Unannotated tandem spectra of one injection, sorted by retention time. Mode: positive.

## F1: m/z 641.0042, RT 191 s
big peaks (over 50%): [602.030]
mid-size peaks (15 to 50%): [230.112,232.117,284.200,332.124,353.150,603.026,611.707,622.020]
small peaks (up to 15%): [175.035,258.122,264.972,272.124,310.167,315.088,352.109,375.146,377.095,400.254,411.214,425.213,432.155,462.171,480.219,496.036,554.130,565.195,602.116]

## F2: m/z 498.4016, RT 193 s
big peaks (over 50%): [453.342]
mid-size peaks (15 to 50%): [209.163,210.151,435.323,454.342]
small peaks (up to 15%): [100.117,101.102,102.060,132.079,146.092,198.121,226.186,227.169,227.190,262.969,299.197,308.268,326.251,326.263,326.303,327.275,329.143,336.233,337.210,337.233,417.316,436.321,455.350]

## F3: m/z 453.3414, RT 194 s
big peaks (over 50%): [209.169,210.150,435.340]
mid-size peaks (15 to 50%): [100.114,182.151,226.185,227.178,326.283,336.228,436.342]
small peaks (up to 15%): [110.057,110.094,116.089,127.084,128.070,133.103,139.084,147.118,183.104,183.158,193.141,211.153,261.097,293.086,308.265,327.296,408.217,418.350]

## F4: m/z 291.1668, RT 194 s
big peaks (over 50%): [291.166]
small peaks (up to 15%): [112.074,116.081,120.042,128.048,131.047,145.099,148.090,158.052,161.069,185.067,193.127,202.110,204.116,210.091,213.035,217.018,231.137,244.172,249.086,263.129,277.093]

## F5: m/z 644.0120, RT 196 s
big peaks (over 50%): [602.027]
mid-size peaks (15 to 50%): [153.100,164.066,192.071,209.106,231.051,245.124,255.113,268.959,276.161,278.982,311.172,317.156,331.167,371.951,379.985,436.995,438.138,478.974,491.192,517.993,539.998,543.102,546.203,557.242,599.350,639.976,644.019]

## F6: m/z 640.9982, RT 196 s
big peaks (over 50%): [196.883,344.141,352.018,602.027,604.189,617.789,641.006]
mid-size peaks (15 to 50%): [139.045,205.108,209.093,268.174,276.964,298.082,335.143,341.111,349.136,356.967,360.184,365.191,429.234,451.242,499.256,510.126,523.218,594.229,601.164,603.008,625.605]

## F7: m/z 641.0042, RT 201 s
big peaks (over 50%): [602.033]
mid-size peaks (15 to 50%): [142.053,213.128,253.133,303.136,334.082,376.223,383.166,410.207,430.710,446.067,544.743,603.031,620.309,622.033,639.305,640.998]
small peaks (up to 15%): [120.975,146.059,302.028,309.067,354.241,361.191,419.107,494.252,518.023,538.229,556.975]

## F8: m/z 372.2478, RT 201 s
big peaks (over 50%): [189.122]
mid-size peaks (15 to 50%): [156.140,171.109,270.972]
small peaks (up to 15%): [98.093,106.037,129.099,129.118,130.079,144.070,145.112,147.111,163.038,175.113,184.126,186.105,186.961,192.042,217.065,229.926,240.156,247.934,248.922,274.889,290.986,345.155,350.987,355.953]

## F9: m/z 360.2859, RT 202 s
big peaks (over 50%): [98.094,105.039,133.085,177.116,190.160,240.114,240.161,263.076,277.090,324.248]
mid-size peaks (15 to 50%): [104.897,107.085,128.103,130.050,135.092,154.132,168.172,181.089,186.063,196.166,215.060,216.121,218.096,267.168,277.155,284.141,337.167,342.275]

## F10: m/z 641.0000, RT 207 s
big peaks (over 50%): [602.015]
mid-size peaks (15 to 50%): [95.061,365.138,641.003]
small peaks (up to 15%): [167.030,223.139,225.117,230.053,295.094,297.171,305.149,328.991,335.025,414.949,420.186,435.196,457.984,459.238,468.184,469.227,473.243,481.208,555.183,560.353,582.032,601.886,619.943,622.054]

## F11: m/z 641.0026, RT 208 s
big peaks (over 50%): [602.023]
small peaks (up to 15%): [121.100,123.998,133.062,189.149,194.082,224.129,231.130,265.163,282.785,289.142,299.097,313.056,319.001,381.200,394.280,401.247,440.178,441.226,459.239,460.241,490.206,517.166,597.712,603.018,604.020,637.201,641.001]

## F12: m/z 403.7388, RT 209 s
big peaks (over 50%): [115.052,123.112,124.115,132.103,134.083,156.136,167.104,184.130,185.109,188.098,199.114,225.138,245.146,255.060,256.027,261.150,262.120,273.084,284.134,300.997,319.126,331.182,359.174,359.248,362.115,373.208,375.195,381.184]

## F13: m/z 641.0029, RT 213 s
big peaks (over 50%): [602.026]
mid-size peaks (15 to 50%): [213.087,450.927,540.015,603.022,605.759]
small peaks (up to 15%): [117.079,203.116,213.115,215.059,278.199,322.088,331.947,335.184,341.222,364.094,410.066,442.695,449.094,474.978,477.978,511.253,535.213,541.013,582.022,591.243,604.042,637.990]

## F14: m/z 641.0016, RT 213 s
big peaks (over 50%): [602.020]
mid-size peaks (15 to 50%): [207.115,378.227,538.008,539.993,601.962,603.038]
small peaks (up to 15%): [189.122,204.089,229.151,274.092,275.094,309.158,316.135,331.195,337.171,353.163,357.988,368.157,391.966,405.195,409.231,519.993,546.115,558.911,622.028,629.865,639.217]

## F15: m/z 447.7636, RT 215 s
big peaks (over 50%): [133.086,177.113]
mid-size peaks (15 to 50%): [122.072,131.072,133.104,134.085,155.096,176.131,180.162,182.124,184.074,192.111,195.092,200.086,206.119,207.055,209.084,220.053,233.147,240.129,259.147,273.073,281.053,289.229,328.166,331.222,425.237,436.223]

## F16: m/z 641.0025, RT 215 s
big peaks (over 50%): [602.025]
mid-size peaks (15 to 50%): [603.020,641.000]
small peaks (up to 15%): [142.071,197.047,215.081,222.090,255.065,285.111,290.958,307.008,328.961,329.996,335.697,357.266,367.116,368.969,371.103,373.173,390.153,405.949,444.651,459.215,465.181,480.206,540.227,581.286,631.416]

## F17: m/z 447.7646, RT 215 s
big peaks (over 50%): [133.084,156.142,159.100,181.127,267.146]
mid-size peaks (15 to 50%): [122.066,134.091,139.097,144.078,144.103,165.035,166.121,167.096,177.110,196.093,213.119,227.075,240.164,250.105,270.192,278.117,309.183,346.167,390.325,410.323,425.216,431.207,440.253]

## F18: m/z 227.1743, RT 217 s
big peaks (over 50%): [182.086,225.138]
mid-size peaks (15 to 50%): [183.079]
small peaks (up to 15%): [96.077,113.033,118.877,139.963,151.086,154.058,154.152,155.074,162.033,170.102,181.070,182.064,183.158,186.064,210.148]

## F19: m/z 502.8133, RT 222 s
big peaks (over 50%): [133.089,177.111]
mid-size peaks (15 to 50%): [124.079,134.093,146.091,150.095,166.094,172.155,175.098,182.139,183.098,195.103,195.123,246.116,252.097,288.901,311.226,358.148,385.705,414.197,455.340,456.005,470.250,476.017]
small peaks (up to 15%): [168.136,171.055,249.088,268.122]

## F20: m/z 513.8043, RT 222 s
big peaks (over 50%): [133.085,144.074]
mid-size peaks (15 to 50%): [97.109,102.068,112.044,120.090,136.071,146.095,166.090,177.111,187.145,188.096,218.049,218.097,221.132,309.190,311.031,331.156,333.816,348.163,359.683,375.191,403.199,415.708,425.195,435.023,463.252,491.764]

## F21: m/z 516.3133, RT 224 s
big peaks (over 50%): [102.066,133.083,513.769]
mid-size peaks (15 to 50%): [99.046,119.070,126.055,131.163,144.062,160.118,167.083,172.148,177.116,185.123,186.135,198.092,214.109,221.134,232.120,242.171,251.132,252.013,321.107,342.039,394.467,457.284]
small peaks (up to 15%): [222.139,284.088,308.996]

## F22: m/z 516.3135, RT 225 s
big peaks (over 50%): [133.084]
mid-size peaks (15 to 50%): [102.069,126.054,177.111]
small peaks (up to 15%): [115.071,117.090,124.073,144.066,144.086,156.078,161.056,166.085,199.084,207.147,232.118,243.137,259.088,262.110,268.095,284.140,285.064,288.152,295.201,370.747,378.841,457.016,497.261,501.673]

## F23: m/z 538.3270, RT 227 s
big peaks (over 50%): [133.086,177.112]
mid-size peaks (15 to 50%): [100.074,102.064,115.076,124.078,131.074,146.095,166.086,236.159,332.683,351.191,535.826]
small peaks (up to 15%): [111.077,117.094,178.114,198.103,212.962,221.138,283.105,284.182,336.054,404.206,479.215,492.994,512.740,517.292,535.290]

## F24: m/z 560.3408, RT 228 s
big peaks (over 50%): [133.085]
mid-size peaks (15 to 50%): [111.078,166.092,175.093,177.111,178.113,371.223,390.903,396.908]
small peaks (up to 15%): [112.954,132.986,134.090,147.097,241.911,268.137,272.197,273.099,298.148,306.088,323.116,339.000,388.907,414.218,418.042,455.200,522.979,526.323,557.304]

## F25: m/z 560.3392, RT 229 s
big peaks (over 50%): [133.085]
mid-size peaks (15 to 50%): [124.083,134.127,170.041,177.111,206.008,257.051,293.247,362.716,382.288,405.092]
small peaks (up to 15%): [132.076,133.121,161.114,211.126,223.149,263.113,273.886,283.188,358.147,362.101,370.853,374.128,378.215,388.897,421.268,513.803,525.194]

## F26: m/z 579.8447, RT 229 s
big peaks (over 50%): [133.085,177.113]
mid-size peaks (15 to 50%): [102.072,144.074,265.166,271.138,375.198,393.087,425.056,555.247,578.219]
small peaks (up to 15%): [120.071,134.093,178.115,200.126,210.111,218.103,339.675,361.156,378.253,396.750,410.198,437.105,471.128,475.201,493.714,515.320,531.237]

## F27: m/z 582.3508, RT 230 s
big peaks (over 50%): [124.079,133.087,177.109,221.136]
mid-size peaks (15 to 50%): [116.070,117.083,122.060,131.063,135.086,144.078,146.095,178.114,278.135,338.141,339.082,357.184,374.144,391.183,393.206,400.169,475.722,497.128,523.332,558.027,563.299,566.267,576.646,580.280]

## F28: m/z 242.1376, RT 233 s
big peaks (over 50%): [140.144]
mid-size peaks (15 to 50%): [169.990]
small peaks (up to 15%): [97.075,98.127,113.080,126.130,144.100,146.935,150.091,151.005,159.114,161.096,162.041,167.117,167.998,168.997,169.149,179.138,180.866,184.130,189.123,196.117,222.053]

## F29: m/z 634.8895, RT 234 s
big peaks (over 50%): [133.084]
mid-size peaks (15 to 50%): [102.035,111.073,117.089,133.010,134.086,175.089,177.110,178.120,232.115,290.143,314.201,357.003,357.165,393.128,424.694,449.934,452.147,475.121,493.277,498.572,503.049,613.205]
small peaks (up to 15%): [188.105,221.139,312.001,389.214,402.067]

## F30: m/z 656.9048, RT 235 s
big peaks (over 50%): [133.085]
mid-size peaks (15 to 50%): [134.092,155.096,177.104,199.120,243.146,299.100,317.095,441.282,537.133,585.793,655.385]
small peaks (up to 15%): [221.136,243.063,294.173,297.181,309.186,324.129,328.230,333.199,339.906,385.202,400.239,459.136,468.956,522.151,539.213,622.020]

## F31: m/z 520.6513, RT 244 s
big peaks (over 50%): [133.085]
mid-size peaks (15 to 50%): [128.980,140.069,154.090,177.087,212.125,217.038,219.124,229.105,232.874,306.124,309.190,320.137,328.979,333.202,345.229,359.195,391.156,397.199,512.269,518.279]
small peaks (up to 15%): [124.095,174.009,177.108,200.118,344.072,377.007,463.257]

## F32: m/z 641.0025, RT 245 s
big peaks (over 50%): [602.022]
mid-size peaks (15 to 50%): [622.015]
small peaks (up to 15%): [133.080,147.082,169.016,181.141,252.136,297.155,309.267,345.171,348.043,350.068,391.130,395.018,456.201,477.139,489.216,504.939,506.178,508.256,513.530,519.979,530.173,538.023,592.230,602.178,602.330,623.047]

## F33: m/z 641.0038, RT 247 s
big peaks (over 50%): [602.017]
mid-size peaks (15 to 50%): [113.051,481.211,631.019]
small peaks (up to 15%): [124.007,145.094,173.128,197.948,198.028,219.045,226.942,232.111,233.112,255.209,314.133,315.299,321.091,325.029,329.108,354.127,360.210,384.095,418.991,424.261,531.739,602.996,603.039,622.036]

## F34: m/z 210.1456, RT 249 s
big peaks (over 50%): [167.059,185.068]
mid-size peaks (15 to 50%): [140.047]
small peaks (up to 15%): [95.085,119.046,147.122,156.153,160.071,166.985,169.062,177.982,192.143,195.052,195.079]

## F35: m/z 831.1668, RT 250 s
big peaks (over 50%): [210.144]
mid-size peaks (15 to 50%): [643.989]
small peaks (up to 15%): [128.070,189.122,209.109,210.083,211.146,212.142,249.168,275.059,300.155,367.212,374.010,388.245,391.074,414.463,419.000,471.093,490.025,495.716,566.471,568.091,602.390,603.397,622.033,644.995,648.648,814.407]

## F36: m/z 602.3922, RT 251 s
big peaks (over 50%): [602.385]
mid-size peaks (15 to 50%): [235.115]
small peaks (up to 15%): [110.065,123.119,124.081,141.097,153.124,166.092,167.174,224.161,236.117,256.182,266.192,309.220,323.120,328.134,335.028,426.179,477.317,485.309,486.311,487.326,503.316,505.324,515.433,540.435,550.741,584.376]

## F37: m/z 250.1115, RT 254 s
big peaks (over 50%): [182.049]
mid-size peaks (15 to 50%): [134.046]
small peaks (up to 15%): [109.049,133.049,134.083,135.019,149.994,150.010,152.967,158.104,165.025,167.024,167.061,183.047,184.044,191.069,194.037,194.070,198.038,207.078,207.984,222.136,224.076]

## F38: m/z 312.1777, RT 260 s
big peaks (over 50%): [312.181]
small peaks (up to 15%): [107.043,109.077,120.017,125.089,143.074,144.076,152.147,182.023,187.997,188.132,192.138,197.058,198.009,216.149,220.090,222.150,229.232,234.139,238.249,244.061,247.236,260.914,280.187,289.087,293.198,295.209,296.221]

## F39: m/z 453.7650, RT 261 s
big peaks (over 50%): [309.168]
mid-size peaks (15 to 50%): [221.100,230.109,245.109,294.167,309.668]
small peaks (up to 15%): [102.058,144.066,157.042,166.045,170.011,188.026,200.017,212.092,215.097,218.030,224.100,231.103,236.107,239.105,254.173,279.155,285.171,291.161,298.128,300.158,310.183,316.138]

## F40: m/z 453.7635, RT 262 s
big peaks (over 50%): [309.168]
mid-size peaks (15 to 50%): [170.013,230.103,245.107,309.674]
small peaks (up to 15%): [102.054,130.032,139.040,144.063,158.017,166.043,188.024,200.015,203.099,206.031,215.102,221.095,224.103,236.111,237.092,270.149,272.183,279.163,294.156,298.129,300.163,310.174,311.172]

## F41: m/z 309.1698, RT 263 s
big peaks (over 50%): [245.043,263.056]
mid-size peaks (15 to 50%): [128.030,130.009,137.099,144.040,145.101,148.040,151.042,155.995,166.047,170.018,171.989,176.022,188.024,206.032,207.019,218.033,221.042,246.046,255.174,256.126,264.063,274.135,280.128,284.061,286.132,292.141]

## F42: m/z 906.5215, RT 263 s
big peaks (over 50%): [415.173,557.311,587.326,617.332]
mid-size peaks (15 to 50%): [472.737,525.321,588.321,618.332]
small peaks (up to 15%): [245.046,255.066,270.044,273.037,273.076,337.145,373.165,383.176,397.194,403.177,416.174,427.182,429.188,430.203,445.180,459.197,473.240,557.252,558.313,589.312]

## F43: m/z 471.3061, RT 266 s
big peaks (over 50%): [102.089,471.307]
mid-size peaks (15 to 50%): [123.116,125.004,125.096,128.106,130.086,174.070,175.120,182.114,183.072,231.048,302.195]
small peaks (up to 15%): [145.100,156.006,177.102,181.094,189.164,201.065,207.056,251.151,263.977,277.217,289.187,293.219,311.003,341.177,454.345]

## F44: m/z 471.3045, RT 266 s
big peaks (over 50%): [102.090,123.116]
mid-size peaks (15 to 50%): [102.074,112.090,116.069,128.105,133.088,152.058,174.070,175.112,471.308]
small peaks (up to 15%): [119.007,128.068,129.110,148.055,159.005,160.072,164.153,165.159,175.010,199.096,218.099,234.074,236.172,302.200,388.848,410.252,424.299]

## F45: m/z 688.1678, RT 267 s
big peaks (over 50%): [124.078,133.085,146.092,177.110]
mid-size peaks (15 to 50%): [102.065,113.055,134.087,175.090,210.113,219.117,221.133,266.177,283.175,284.188,304.206,309.188,340.149,388.801,393.078,416.126,562.347,568.287,625.287,644.736,649.473,685.369]
small peaks (up to 15%): [301.285,660.977]

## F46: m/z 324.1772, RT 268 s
big peaks (over 50%): [324.181]
mid-size peaks (15 to 50%): [113.986,237.145]
small peaks (up to 15%): [105.065,107.087,132.001,156.001,159.988,166.048,189.034,195.064,209.116,211.104,225.092,230.043,233.028,267.150,268.119,269.129,270.123,286.140,287.140,288.139,292.122,293.127,306.166,310.126,311.135]

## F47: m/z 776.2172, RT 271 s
big peaks (over 50%): [133.084]
mid-size peaks (15 to 50%): [124.080,175.103,177.112,221.132]
small peaks (up to 15%): [102.064,106.049,134.089,146.092,159.097,178.114,188.102,201.112,211.120,232.120,243.130,279.820,309.188,320.172,344.269,353.223,393.212,419.214,422.015,509.298,525.282,531.223,605.105]

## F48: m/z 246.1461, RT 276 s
big peaks (over 50%): [101.058,111.043]
mid-size peaks (15 to 50%): [101.004,111.085,123.012,129.053,141.025,167.001,169.014,185.013,189.048,191.053,203.021,216.050,222.046]
small peaks (up to 15%): [97.966,104.998,110.918,168.002,172.097,201.044,202.940,203.135,205.030,212.135,221.042,223.100,229.145]

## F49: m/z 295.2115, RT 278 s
big peaks (over 50%): [153.124,240.159]
mid-size peaks (15 to 50%): [98.020,99.078,107.074,109.101,110.108,129.098,130.069,133.084,135.115,140.114,142.052,159.110,162.119,171.013,176.996,177.101,186.122,188.100,191.136,210.189,240.955,244.088,257.187,258.163,279.206,279.255]

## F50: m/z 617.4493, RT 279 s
big peaks (over 50%): [235.123,240.159,258.170,324.262,342.276,540.015,617.445]
mid-size peaks (15 to 50%): [98.093,103.122,133.087,145.019,168.001,177.108,189.038,197.175,226.121,228.161,236.125,251.064,259.090,325.264,353.054,413.964,415.951,415.983,478.001,547.341,558.019]

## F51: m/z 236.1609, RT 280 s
big peaks (over 50%): [178.121]
mid-size peaks (15 to 50%): [136.112]
small peaks (up to 15%): [96.076,108.079,109.071,119.083,121.089,124.023,125.984,135.067,135.128,137.094,137.128,137.970,148.064,150.125,152.029,158.088,167.993,173.118,178.157,188.041,194.096]

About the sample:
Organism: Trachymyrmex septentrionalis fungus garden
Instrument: maXis
Study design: Fungus garden extracts from Trachymyrmex septentrionalis ant colonies were profiled by LC-MS/MS to test an ion identity networking workflow. The design is observational across colonies, with methanol blanks and a standard mix.
Sample: method: reverse phase C18, ESI positive, maXis Q-TOF; material: fungus garden; extract: dichloromethane-methanol 2:1; latitude and longitude as deposited: 34.92 N, 79.35 W
Data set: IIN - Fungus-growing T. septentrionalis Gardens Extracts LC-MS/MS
